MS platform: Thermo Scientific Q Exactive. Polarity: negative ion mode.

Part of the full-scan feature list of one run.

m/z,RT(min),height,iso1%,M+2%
151.985,13.89,5.0e4,-,-
208.935,13.89,4.6e4,-,-
615.155,13.91,7.8e4,-,-
320.048,13.91,5.1e4,-,-
238.900,13.91,4.5e4,-,-
239.136,13.91,4.0e4,-,-
229.094,13.94,3.5e5,-,-
415.142,13.94,2.6e5,-,-
412.167,13.94,1.7e5,-,-
96.977,13.94,1.7e5,-,-
435.152,13.94,1.5e5,-,-
389.126,13.94,1.5e5,-,-
335.139,13.94,1.3e5,-,-
458.192,13.94,1.0e5,-,-
593.173,13.94,8.5e4,-,-
375.131,13.94,6.2e4,-,-
471.085,13.94,5.7e4,-,-
391.123,13.94,4.8e4,-,-
453.075,13.94,4.4e4,-,-
228.090,13.94,4.4e4,-,-
418.149,13.94,4.3e4,-,-
352.146,13.96,3.1e5,-,-
184.073,13.96,7.1e4,-,-
472.208,13.96,5.4e4,-,-
495.174,13.96,4.9e4,-,-
311.097,13.96,4.4e4,-,-
355.154,13.99,5.0e4,-,-
251.076,13.99,4.5e4,-,-
174.955,14.18,8.5e4,-,-
156.998,14.23,9.4e4,-,-
94.951,14.25,1.0e5,-,-
116.035,14.33,5.0e4,-,-
313.171,14.40,3.0e5,6,-
95.010,14.40,1.0e5,-,-
116.035,14.45,4.1e4,-,-
121.014,14.47,6.7e4,-,-
244.130,14.50,1.3e5,-,-
140.964,14.55,7.8e4,-,-
95.010,14.57,1.1e5,-,-
141.071,14.57,8.3e4,-,-
